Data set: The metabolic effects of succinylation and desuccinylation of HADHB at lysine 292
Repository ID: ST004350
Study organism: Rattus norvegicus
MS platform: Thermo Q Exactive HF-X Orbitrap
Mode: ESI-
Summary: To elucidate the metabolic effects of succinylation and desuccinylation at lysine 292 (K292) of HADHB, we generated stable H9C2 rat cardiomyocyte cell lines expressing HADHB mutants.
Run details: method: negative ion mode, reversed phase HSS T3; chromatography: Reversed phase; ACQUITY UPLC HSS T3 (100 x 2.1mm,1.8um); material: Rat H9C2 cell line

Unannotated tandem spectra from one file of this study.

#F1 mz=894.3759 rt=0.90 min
BEGIN PEAKS
92.927 : 100
94.924 : 65
96.921 : 10
124.006 : 1
150.885 : 6
152.883 : 6
154.880 : 2
208.843 : 3
210.841 : 4
212.841 : 1
237.091 : 2
266.804 : 4
268.803 : 6
270.796 : 4
272.794 : 1
328.756 : 1
372.766 : 1
374.767 : 1
432.721 : 1
END PEAKS

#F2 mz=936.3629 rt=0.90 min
BEGIN PEAKS
92.927 : 100
94.924 : 63
96.921 : 11
124.006 : 2
150.886 : 6
152.883 : 7
154.879 : 2
208.844 : 2
210.842 : 4
212.837 : 1
237.093 : 2
266.805 : 3
268.801 : 6
270.798 : 4
301.016 : 1
326.755 : 1
374.759 : 1
432.725 : 2
434.719 : 1
490.674 : 1
END PEAKS

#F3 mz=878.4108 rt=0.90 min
BEGIN PEAKS
92.927 : 100
94.924 : 62
96.921 : 10
124.006 : 1
150.885 : 7
152.883 : 7
154.880 : 2
208.844 : 3
210.841 : 4
212.837 : 2
237.090 : 2
266.803 : 5
268.798 : 8
270.797 : 5
272.793 : 2
326.762 : 1
328.756 : 1
372.766 : 1
374.767 : 2
430.728 : 1
432.719 : 2
END PEAKS

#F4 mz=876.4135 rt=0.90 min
BEGIN PEAKS
92.927 : 100
94.924 : 61
96.921 : 10
124.006 : 1
150.885 : 7
152.883 : 7
154.879 : 3
208.844 : 3
210.841 : 4
212.838 : 2
237.091 : 2
266.804 : 5
268.800 : 8
270.797 : 5
272.794 : 2
326.762 : 1
328.756 : 1
372.766 : 1
374.767 : 2
430.728 : 1
432.721 : 1
END PEAKS

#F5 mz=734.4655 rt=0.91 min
BEGIN PEAKS
92.927 : 100
94.924 : 64
96.921 : 10
124.006 : 1
150.885 : 10
152.882 : 9
154.880 : 2
208.846 : 5
210.843 : 6
212.838 : 2
237.091 : 1
266.802 : 7
268.801 : 11
270.800 : 5
326.758 : 2
328.762 : 1
372.773 : 1
374.761 : 2
432.725 : 1
END PEAKS

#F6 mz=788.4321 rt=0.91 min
BEGIN PEAKS
92.927 : 100
94.924 : 58
96.921 : 10
124.006 : 1
150.885 : 9
152.883 : 6
154.881 : 2
208.843 : 4
210.840 : 3
212.839 : 2
237.091 : 2
266.803 : 9
268.803 : 5
270.797 : 3
301.022 : 1
324.764 : 2
372.773 : 1
374.764 : 2
376.761 : 1
430.728 : 1
432.731 : 1
434.719 : 1
END PEAKS

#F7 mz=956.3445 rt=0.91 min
BEGIN PEAKS
92.927 : 100
94.924 : 64
96.921 : 11
124.006 : 2
150.885 : 6
152.882 : 6
154.880 : 2
208.844 : 2
210.841 : 2
212.841 : 1
237.090 : 3
266.803 : 3
268.801 : 5
270.795 : 3
374.767 : 1
432.731 : 1
490.686 : 1
END PEAKS

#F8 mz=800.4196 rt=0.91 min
BEGIN PEAKS
92.927 : 100
94.924 : 71
96.921 : 13
124.006 : 1
150.885 : 7
152.882 : 10
154.880 : 5
208.843 : 3
210.840 : 6
212.840 : 5
214.837 : 2
237.090 : 2
266.803 : 3
268.802 : 9
270.795 : 13
272.796 : 8
274.792 : 2
301.022 : 1
326.762 : 2
328.754 : 3
330.750 : 3
332.753 : 1
374.764 : 2
398.793 : 1
432.726 : 2
492.687 : 1
END PEAKS

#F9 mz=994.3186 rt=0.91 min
BEGIN PEAKS
92.927 : 100
94.924 : 62
96.921 : 10
124.006 : 2
150.886 : 8
152.883 : 7
154.879 : 2
208.844 : 4
210.841 : 4
212.838 : 2
237.091 : 3
266.804 : 6
268.799 : 9
270.797 : 4
272.794 : 1
301.011 : 1
326.761 : 2
328.756 : 1
432.721 : 1
490.686 : 1
END PEAKS

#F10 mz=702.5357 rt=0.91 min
BEGIN PEAKS
92.927 : 100
94.924 : 58
96.921 : 9
150.885 : 9
152.883 : 8
154.881 : 3
208.844 : 4
210.841 : 6
212.837 : 3
234.869 : 2
237.092 : 3
266.804 : 5
268.799 : 10
270.797 : 5
272.792 : 1
292.828 : 2
294.823 : 1
314.811 : 2
316.805 : 3
328.756 : 1
372.765 : 4
374.767 : 6
376.762 : 2
430.727 : 3
432.721 : 6
434.719 : 3
490.684 : 3
492.673 : 2
END PEAKS

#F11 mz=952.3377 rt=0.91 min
BEGIN PEAKS
92.927 : 100
94.924 : 64
96.921 : 11
124.006 : 1
150.885 : 5
152.882 : 6
154.880 : 2
208.844 : 2
210.840 : 3
212.841 : 1
237.090 : 3
266.802 : 3
268.802 : 4
270.795 : 3
301.033 : 1
326.762 : 1
374.767 : 1
432.721 : 1
490.686 : 1
END PEAKS

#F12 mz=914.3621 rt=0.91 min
BEGIN PEAKS
92.927 : 100
94.924 : 65
96.921 : 10
124.006 : 2
150.885 : 6
152.882 : 7
154.879 : 2
208.843 : 2
210.840 : 3
237.092 : 1
266.803 : 3
268.801 : 6
270.800 : 4
272.798 : 2
326.762 : 1
374.767 : 1
END PEAKS

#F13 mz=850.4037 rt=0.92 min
BEGIN PEAKS
92.927 : 100
94.924 : 62
96.921 : 10
124.006 : 1
150.885 : 8
152.882 : 8
154.880 : 2
208.846 : 4
210.843 : 5
212.839 : 2
237.088 : 2
266.801 : 6
268.800 : 11
270.798 : 5
272.798 : 1
326.755 : 2
328.762 : 1
372.774 : 1
374.767 : 1
END PEAKS

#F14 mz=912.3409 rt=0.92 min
BEGIN PEAKS
78.958 : 1
92.927 : 100
94.924 : 63
96.921 : 10
124.006 : 1
150.885 : 7
152.882 : 6
154.881 : 2
208.843 : 2
210.840 : 4
212.840 : 2
237.091 : 2
266.802 : 4
268.802 : 7
270.796 : 4
272.798 : 1
301.022 : 1
326.762 : 1
328.762 : 1
END PEAKS

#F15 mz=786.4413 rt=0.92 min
BEGIN PEAKS
92.927 : 100
94.924 : 64
96.921 : 10
124.006 : 1
150.886 : 7
152.883 : 7
154.881 : 2
208.844 : 3
210.841 : 4
212.840 : 2
237.091 : 2
266.804 : 3
268.799 : 6
270.797 : 4
272.793 : 2
314.811 : 1
316.804 : 2
372.766 : 1
374.766 : 3
376.763 : 2
398.793 : 1
432.720 : 2
434.717 : 3
492.676 : 1
516.706 : 1
END PEAKS

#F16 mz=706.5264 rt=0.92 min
BEGIN PEAKS
92.927 : 100
94.924 : 68
96.921 : 12
124.007 : 2
150.886 : 10
152.883 : 10
154.879 : 3
208.845 : 4
210.843 : 6
212.839 : 4
234.868 : 1
236.867 : 1
237.090 : 3
266.802 : 5
268.801 : 9
270.799 : 7
272.796 : 3
294.823 : 1
316.807 : 2
318.800 : 1
372.766 : 1
374.764 : 3
376.753 : 3
398.791 : 2
432.720 : 2
434.713 : 3
436.716 : 1
492.682 : 2
END PEAKS

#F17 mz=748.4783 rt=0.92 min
BEGIN PEAKS
92.927 : 100
94.924 : 63
96.921 : 10
124.006 : 1
150.886 : 7
152.883 : 7
154.879 : 2
208.845 : 4
210.842 : 4
212.837 : 2
237.092 : 2
266.805 : 6
268.800 : 8
270.798 : 4
272.794 : 1
301.011 : 1
326.758 : 1
374.760 : 2
398.788 : 2
432.721 : 1
END PEAKS

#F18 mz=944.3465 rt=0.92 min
BEGIN PEAKS
78.958 : 2
92.927 : 100
94.924 : 63
96.921 : 11
124.006 : 2
150.885 : 6
152.882 : 6
154.880 : 2
208.846 : 2
210.843 : 3
237.092 : 2
266.800 : 3
268.800 : 4
270.798 : 3
272.798 : 1
432.731 : 1
END PEAKS

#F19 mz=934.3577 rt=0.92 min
BEGIN PEAKS
78.958 : 1
92.927 : 100
94.924 : 62
96.921 : 11
124.006 : 2
150.885 : 6
152.883 : 6
154.880 : 2
208.843 : 3
210.841 : 3
212.841 : 1
237.090 : 2
266.802 : 4
268.802 : 6
270.796 : 4
272.794 : 1
301.011 : 1
326.762 : 1
374.767 : 1
432.722 : 1
490.686 : 1
END PEAKS

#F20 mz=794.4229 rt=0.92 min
BEGIN PEAKS
92.927 : 100
94.924 : 62
96.921 : 10
124.006 : 1
150.885 : 15
152.882 : 14
154.880 : 4
208.846 : 9
210.843 : 14
212.839 : 6
237.092 : 2
266.802 : 14
268.801 : 31
270.799 : 16
272.797 : 2
324.763 : 4
326.758 : 7
328.759 : 6
330.755 : 1
372.773 : 1
374.767 : 1
384.720 : 1
386.721 : 1
442.679 : 2
444.675 : 2
END PEAKS

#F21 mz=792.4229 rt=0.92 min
BEGIN PEAKS
92.927 : 100
94.924 : 58
96.921 : 9
124.006 : 1
150.885 : 14
152.883 : 11
154.880 : 2
208.844 : 10
210.841 : 11
212.837 : 3
237.092 : 2
266.804 : 18
268.799 : 25
270.797 : 8
272.794 : 1
324.760 : 4
326.761 : 6
328.756 : 2
384.720 : 1
432.721 : 1
442.678 : 2
444.674 : 1
END PEAKS

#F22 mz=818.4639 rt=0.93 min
BEGIN PEAKS
92.927 : 100
94.924 : 63
96.921 : 10
124.006 : 1
150.885 : 11
152.882 : 13
154.880 : 4
208.844 : 6
210.841 : 10
212.840 : 4
237.091 : 2
266.803 : 10
268.803 : 20
270.796 : 13
272.793 : 3
314.810 : 1
324.760 : 2
326.760 : 4
328.754 : 4
330.755 : 1
372.771 : 2
374.765 : 3
430.727 : 2
432.720 : 3
434.719 : 1
444.676 : 1
490.686 : 3
END PEAKS

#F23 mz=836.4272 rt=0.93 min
BEGIN PEAKS
92.927 : 100
94.924 : 66
96.921 : 11
124.006 : 1
150.885 : 10
152.882 : 10
154.880 : 3
208.843 : 5
210.840 : 6
212.839 : 3
237.090 : 3
266.802 : 7
268.802 : 11
270.795 : 11
272.796 : 3
314.811 : 1
316.805 : 1
326.760 : 2
328.759 : 3
372.770 : 2
374.763 : 3
376.769 : 1
430.728 : 2
432.728 : 2
434.713 : 2
490.686 : 1
492.687 : 1
END PEAKS

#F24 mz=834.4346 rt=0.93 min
BEGIN PEAKS
92.927 : 100
94.924 : 61
96.921 : 9
124.006 : 1
150.885 : 10
152.882 : 10
154.880 : 3
208.845 : 5
210.843 : 6
212.839 : 3
237.089 : 2
266.802 : 8
268.801 : 16
270.799 : 9
272.795 : 2
301.016 : 1
314.811 : 1
324.767 : 1
326.757 : 3
328.758 : 3
372.765 : 2
374.769 : 2
430.727 : 2
432.722 : 3
490.686 : 1
END PEAKS

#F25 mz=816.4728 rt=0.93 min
BEGIN PEAKS
92.927 : 100
94.924 : 58
96.921 : 10
124.006 : 2
150.885 : 12
152.882 : 11
154.881 : 2
208.844 : 8
210.841 : 9
212.840 : 4
237.089 : 2
266.803 : 16
268.798 : 21
270.797 : 10
272.793 : 4
301.016 : 1
314.811 : 1
324.758 : 2
326.760 : 5
328.754 : 3
330.755 : 1
372.763 : 2
374.765 : 2
384.720 : 1
430.726 : 2
432.715 : 2
442.679 : 1
490.686 : 1
END PEAKS

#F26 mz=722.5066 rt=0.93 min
BEGIN PEAKS
92.927 : 100
94.924 : 62
96.921 : 11
124.006 : 1
150.885 : 9
152.882 : 8
154.880 : 3
208.846 : 5
210.843 : 5
212.839 : 2
237.089 : 2
266.802 : 6
268.801 : 10
270.799 : 5
272.796 : 2
314.807 : 4
316.807 : 2
326.758 : 1
372.768 : 5
374.763 : 5
376.766 : 1
430.721 : 4
432.725 : 5
434.718 : 2
488.690 : 2
490.678 : 2
END PEAKS

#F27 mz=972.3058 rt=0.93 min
BEGIN PEAKS
78.958 : 1
92.927 : 100
94.924 : 64
96.921 : 11
124.006 : 2
150.885 : 6
152.883 : 6
154.878 : 2
208.844 : 3
210.841 : 4
212.837 : 1
237.091 : 4
266.803 : 4
268.799 : 7
270.797 : 5
272.794 : 1
301.022 : 1
432.721 : 1
END PEAKS

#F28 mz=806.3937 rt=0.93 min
BEGIN PEAKS
92.927 : 100
94.924 : 56
96.921 : 9
124.005 : 2
150.885 : 10
152.882 : 7
154.880 : 2
208.843 : 7
210.840 : 5
212.840 : 2
237.090 : 3
266.802 : 12
268.801 : 10
270.799 : 3
272.798 : 1
324.764 : 2
326.760 : 3
372.766 : 1
374.767 : 1
432.727 : 2
END PEAKS

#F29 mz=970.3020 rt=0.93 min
BEGIN PEAKS
89.023 : 1
92.927 : 100
94.924 : 68
96.921 : 10
124.006 : 2
150.885 : 7
152.883 : 7
154.881 : 2
208.843 : 4
210.841 : 5
212.840 : 2
237.090 : 4
266.803 : 5
268.798 : 7
270.796 : 5
272.794 : 1
301.027 : 1
326.762 : 1
328.756 : 2
374.767 : 1
END PEAKS

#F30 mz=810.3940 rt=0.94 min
BEGIN PEAKS
92.927 : 100
94.924 : 64
96.921 : 10
124.006 : 2
150.885 : 11
152.882 : 11
154.881 : 2
208.843 : 6
210.841 : 9
212.839 : 4
237.090 : 2
266.803 : 11
268.803 : 19
270.796 : 10
272.793 : 2
314.811 : 1
324.761 : 1
326.759 : 4
328.752 : 3
374.767 : 2
432.721 : 1
END PEAKS

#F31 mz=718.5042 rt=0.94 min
BEGIN PEAKS
92.927 : 100
94.924 : 63
96.921 : 10
124.006 : 1
150.885 : 10
152.883 : 8
154.881 : 2
208.844 : 5
210.841 : 6
212.840 : 3
234.869 : 1
237.092 : 3
266.804 : 5
268.799 : 10
270.797 : 6
272.792 : 2
314.809 : 2
316.805 : 1
326.762 : 2
372.765 : 2
374.767 : 3
376.761 : 1
430.727 : 2
432.721 : 3
434.719 : 1
490.686 : 1
END PEAKS

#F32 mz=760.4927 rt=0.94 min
BEGIN PEAKS
92.927 : 100
94.924 : 58
96.921 : 9
124.006 : 1
150.885 : 11
152.883 : 9
154.881 : 2
208.843 : 6
210.841 : 7
212.840 : 2
237.091 : 3
266.803 : 7
268.798 : 11
270.796 : 5
272.794 : 2
295.051 : 1
314.809 : 2
316.805 : 1
326.762 : 2
372.764 : 3
374.765 : 4
430.724 : 2
432.719 : 3
434.719 : 1
490.679 : 2
END PEAKS

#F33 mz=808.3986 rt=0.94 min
BEGIN PEAKS
92.927 : 100
94.924 : 60
96.921 : 10
124.006 : 2
150.885 : 12
152.883 : 9
154.879 : 2
208.844 : 7
210.841 : 7
212.840 : 2
237.091 : 3
266.804 : 11
268.799 : 16
270.797 : 7
272.794 : 1
324.761 : 2
326.760 : 3
328.756 : 1
372.766 : 1
374.767 : 1
376.761 : 1
432.721 : 2
434.719 : 1
END PEAKS

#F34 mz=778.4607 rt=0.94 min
BEGIN PEAKS
92.927 : 100
94.924 : 62
96.921 : 11
124.006 : 2
150.885 : 9
152.883 : 8
154.879 : 2
208.844 : 4
210.841 : 5
212.840 : 2
237.090 : 4
266.804 : 5
268.798 : 8
270.796 : 6
272.793 : 2
301.011 : 1
314.811 : 2
316.805 : 1
326.762 : 1
328.756 : 1
372.763 : 3
374.763 : 2
376.761 : 1
430.728 : 2
432.722 : 2
434.719 : 2
488.685 : 1
490.686 : 1
END PEAKS

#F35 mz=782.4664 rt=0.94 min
BEGIN PEAKS
92.927 : 100
94.924 : 63
96.921 : 11
116.972 : 1
124.006 : 2
150.885 : 9
152.883 : 9
154.880 : 3
208.844 : 5
210.841 : 5
212.840 : 3
237.091 : 4
266.803 : 7
268.799 : 8
270.796 : 6
272.794 : 2
301.016 : 2
314.811 : 2
316.805 : 2
326.762 : 2
372.766 : 3
374.766 : 4
376.761 : 1
430.728 : 3
432.719 : 4
434.719 : 2
490.681 : 2
492.687 : 1
END PEAKS

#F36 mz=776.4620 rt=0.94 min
BEGIN PEAKS
92.927 : 100
94.924 : 63
96.921 : 10
116.972 : 1
124.007 : 2
150.885 : 8
152.883 : 8
154.879 : 2
208.844 : 4
210.841 : 5
212.837 : 2
237.091 : 5
266.804 : 5
268.798 : 8
270.797 : 5
272.795 : 2
295.051 : 1
301.027 : 1
314.811 : 2
316.805 : 1
372.765 : 2
374.768 : 2
432.722 : 3
434.719 : 1
END PEAKS

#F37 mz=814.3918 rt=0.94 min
BEGIN PEAKS
92.927 : 100
94.924 : 62
96.921 : 11
116.972 : 1
124.006 : 2
150.885 : 9
152.882 : 9
154.880 : 3
208.844 : 6
210.841 : 7
212.840 : 4
237.091 : 5
266.803 : 9
268.798 : 12
270.796 : 8
272.792 : 3
295.051 : 1
301.016 : 2
316.805 : 1
324.761 : 2
326.761 : 2
328.756 : 2
372.766 : 1
END PEAKS

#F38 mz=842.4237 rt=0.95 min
BEGIN PEAKS
92.927 : 100
94.924 : 63
96.921 : 10
116.972 : 1
124.006 : 3
150.885 : 9
152.883 : 8
154.881 : 2
208.844 : 5
210.840 : 7
212.840 : 3
237.090 : 4
266.803 : 7
268.802 : 12
270.796 : 9
272.798 : 2
301.022 : 2
314.811 : 1
316.805 : 2
324.761 : 1
326.757 : 3
328.753 : 2
372.774 : 2
374.760 : 2
432.728 : 2
434.729 : 1
490.686 : 1
END PEAKS

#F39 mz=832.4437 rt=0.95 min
BEGIN PEAKS
92.927 : 100
94.924 : 61
96.921 : 10
116.972 : 1
124.005 : 2
150.885 : 9
152.882 : 8
154.880 : 3
208.846 : 5
210.843 : 6
212.839 : 2
237.090 : 5
266.802 : 8
268.801 : 12
270.799 : 6
272.798 : 2
301.022 : 2
314.811 : 1
326.762 : 2
328.756 : 1
372.774 : 2
374.767 : 2
430.728 : 1
432.731 : 2
434.729 : 1
END PEAKS

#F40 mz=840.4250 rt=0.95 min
BEGIN PEAKS
92.927 : 100
94.924 : 62
96.921 : 11
116.972 : 2
124.006 : 3
150.885 : 8
152.883 : 7
154.878 : 2
181.967 : 1
208.844 : 4
210.841 : 7
212.840 : 2
237.091 : 5
266.805 : 8
268.799 : 12
270.797 : 5
272.794 : 1
295.051 : 1
301.016 : 2
314.805 : 1
316.805 : 1
324.761 : 1
326.762 : 3
328.756 : 1
372.766 : 2
374.767 : 1
432.722 : 2
434.719 : 1
END PEAKS

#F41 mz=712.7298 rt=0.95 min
BEGIN PEAKS
78.958 : 1
92.927 : 100
94.924 : 58
96.921 : 9
116.971 : 2
124.006 : 3
150.885 : 9
152.882 : 9
154.881 : 2
208.846 : 6
210.843 : 8
212.839 : 2
237.089 : 6
266.802 : 5
268.801 : 12
270.800 : 3
272.798 : 1
301.022 : 1
314.811 : 2
316.811 : 1
326.762 : 1
372.769 : 2
374.762 : 3
430.728 : 1
432.724 : 3
END PEAKS

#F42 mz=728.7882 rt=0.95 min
BEGIN PEAKS
78.958 : 2
92.927 : 100
94.924 : 65
96.921 : 10
116.972 : 1
124.006 : 4
150.885 : 9
152.882 : 9
154.880 : 3
208.846 : 4
210.842 : 7
212.838 : 3
234.866 : 3
237.089 : 11
266.806 : 3
268.800 : 8
270.799 : 5
292.833 : 2
294.823 : 3
295.048 : 3
301.027 : 2
314.811 : 2
316.807 : 2
352.779 : 2
372.768 : 2
374.761 : 3
432.724 : 2
434.729 : 2
END PEAKS

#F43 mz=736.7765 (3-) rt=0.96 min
BEGIN PEAKS
152.883 : 40
154.879 : 12
181.964 : 9
208.844 : 35
210.842 : 46
212.838 : 13
237.092 : 86
266.805 : 52
268.799 : 100
270.798 : 50
272.795 : 12
290.848 : 9
295.050 : 14
297.047 : 10
314.811 : 10
316.805 : 9
326.756 : 14
328.756 : 10
372.765 : 25
374.760 : 26
430.729 : 22
432.722 : 36
434.718 : 13
488.686 : 18
490.686 : 24
492.673 : 15
548.636 : 12
550.634 : 12
END PEAKS

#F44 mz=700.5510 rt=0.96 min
BEGIN PEAKS
78.958 : 2
92.927 : 100
94.924 : 51
96.921 : 10
124.006 : 6
128.035 : 1
150.885 : 9
152.883 : 6
154.879 : 2
181.964 : 1
208.843 : 5
210.841 : 4
212.837 : 2
234.869 : 1
237.091 : 12
238.094 : 1
266.804 : 6
268.799 : 5
270.797 : 3
272.794 : 1
295.051 : 2
301.022 : 2
314.811 : 2
316.805 : 1
372.766 : 3
374.767 : 2
430.728 : 2
432.719 : 2
END PEAKS

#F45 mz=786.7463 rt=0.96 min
BEGIN PEAKS
78.958 : 2
79.956 : 1
92.927 : 100
94.924 : 56
96.921 : 11
124.006 : 7
134.046 : 1
150.886 : 6
152.883 : 6
154.881 : 2
181.964 : 2
208.844 : 3
210.840 : 4
212.837 : 2
234.869 : 2
237.092 : 17
266.804 : 3
268.800 : 6
270.797 : 4
292.828 : 1
295.051 : 3
301.027 : 2
316.805 : 1
352.785 : 2
372.766 : 3
374.765 : 3
430.728 : 1
432.722 : 3
END PEAKS

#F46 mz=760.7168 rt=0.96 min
BEGIN PEAKS
78.958 : 3
79.956 : 1
92.927 : 100
94.924 : 58
96.921 : 7
124.006 : 11
150.886 : 9
152.883 : 6
154.879 : 1
181.964 : 2
208.844 : 6
210.842 : 5
212.841 : 1
234.866 : 1
237.091 : 17
238.094 : 2
266.804 : 7
268.800 : 8
270.797 : 3
295.051 : 4
301.027 : 2
314.811 : 2
316.805 : 1
372.766 : 2
374.767 : 3
430.728 : 1
432.722 : 2
490.686 : 1
END PEAKS

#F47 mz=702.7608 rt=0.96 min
BEGIN PEAKS
78.958 : 2
79.956 : 2
92.927 : 100
94.924 : 59
96.921 : 9
124.006 : 11
150.885 : 10
152.882 : 7
154.881 : 2
181.967 : 2
208.844 : 6
210.841 : 6
234.869 : 2
236.864 : 2
237.091 : 17
238.094 : 2
266.803 : 4
268.799 : 8
270.797 : 2
295.051 : 3
300.999 : 1
314.811 : 2
316.805 : 2
372.766 : 2
374.765 : 3
430.728 : 2
432.720 : 3
490.686 : 2
END PEAKS

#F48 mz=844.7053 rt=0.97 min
BEGIN PEAKS
78.958 : 4
79.957 : 2
92.927 : 100
94.924 : 57
96.921 : 10
124.006 : 11
150.885 : 6
152.883 : 4
154.879 : 1
181.967 : 2
208.844 : 3
210.841 : 3
237.064 : 2
237.092 : 22
238.094 : 2
266.804 : 3
268.799 : 4
270.797 : 3
295.051 : 2
301.022 : 2
314.805 : 2
316.805 : 1
352.785 : 1
372.766 : 2
374.767 : 3
410.742 : 1
430.728 : 1
432.722 : 3
END PEAKS

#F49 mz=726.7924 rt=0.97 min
BEGIN PEAKS
78.958 : 6
79.956 : 2
92.927 : 100
94.924 : 58
96.921 : 9
124.006 : 11
134.046 : 2
150.885 : 6
152.883 : 3
154.881 : 2
181.964 : 1
208.844 : 2
210.841 : 2
234.870 : 6
237.091 : 22
238.094 : 2
268.799 : 3
292.828 : 5
295.051 : 3
301.005 : 2
314.811 : 2
350.787 : 3
372.766 : 3
374.767 : 3
376.761 : 2
398.793 : 3
432.722 : 3
456.754 : 2
END PEAKS

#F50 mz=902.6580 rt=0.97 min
BEGIN PEAKS
78.958 : 7
79.956 : 3
92.927 : 100
94.924 : 60
96.921 : 10
96.968 : 1
124.006 : 15
128.033 : 1
139.984 : 2
150.886 : 4
151.962 : 1
152.883 : 4
179.056 : 1
181.964 : 3
208.844 : 2
237.091 : 30
238.094 : 2
239.087 : 1
266.804 : 2
268.799 : 4
270.797 : 2
295.051 : 4
301.022 : 4
333.817 : 1
374.759 : 2
430.719 : 2
432.722 : 2
488.673 : 2
END PEAKS

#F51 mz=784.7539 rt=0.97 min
BEGIN PEAKS
78.958 : 7
79.956 : 3
92.927 : 100
94.924 : 60
96.921 : 11
96.968 : 2
124.006 : 18
145.061 : 1
150.885 : 4
152.883 : 3
181.967 : 2
234.869 : 2
237.091 : 31
238.094 : 3
266.804 : 2
268.799 : 2
270.797 : 2
292.828 : 2
295.051 : 2
297.047 : 2
300.999 : 2
301.039 : 2
316.805 : 2
350.787 : 2
372.766 : 2
430.728 : 2
434.719 : 2
456.755 : 2
END PEAKS
